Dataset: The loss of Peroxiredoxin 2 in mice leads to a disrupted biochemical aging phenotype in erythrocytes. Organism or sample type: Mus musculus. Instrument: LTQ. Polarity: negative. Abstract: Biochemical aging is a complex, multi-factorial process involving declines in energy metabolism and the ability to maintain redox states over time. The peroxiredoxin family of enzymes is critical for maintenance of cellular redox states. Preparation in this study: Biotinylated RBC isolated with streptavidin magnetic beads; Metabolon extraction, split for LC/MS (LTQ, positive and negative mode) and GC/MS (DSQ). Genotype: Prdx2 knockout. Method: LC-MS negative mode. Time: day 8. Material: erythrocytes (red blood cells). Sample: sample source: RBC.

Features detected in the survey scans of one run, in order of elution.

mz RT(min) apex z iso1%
781.6 4.48 1.7e3 - -
458.8 4.48 1.6e3 - -
466.5 4.48 1.6e3 - -
574.0 4.48 1.3e3 - -
388.8 4.48 1.3e3 - -
508.7 4.48 1.3e3 - -
470.6 4.48 1.3e3 - -
530.3 4.48 1.3e3 - -
351.4 4.48 1.3e3 - -
524.4 4.49 3.1e3 - -
344.9 4.49 2.5e3 - -
521.6 4.49 1.5e3 - -
492.5 4.49 1.5e3 - -
517.1 4.49 1.4e3 - -
790.6 4.49 1.3e3 1 56
324.7 4.49 1.3e3 - -
300.6 4.50 2.6e3 - -
273.0 4.50 2.1e3 - -
340.5 4.50 2.0e3 - -
420.5 4.50 1.6e3 - -
414.9 4.50 1.4e3 - -
448.4 4.50 1.3e3 - -
493.0 4.50 1.3e3 - -
404.7 4.50 1.3e3 - -
373.1 4.51 4.7e3 - -
540.8 4.51 2.1e3 1 54
348.2 4.51 1.7e3 - -
734.9 4.51 1.6e3 - -
447.3 4.51 1.6e3 - -
252.5 4.51 2.7e3 - -
502.2 4.51 2.4e3 - -
350.7 4.51 2.3e3 - -
332.8 4.51 2.2e3 - -
429.8 4.51 2.0e3 - -
504.8 4.51 1.8e3 1 39
574.6 4.51 1.5e3 - -
289.0 4.51 1.5e3 - -
507.8 4.51 1.5e3 - -
430.6 4.51 1.4e3 - -
565.7 4.51 1.3e3 - -
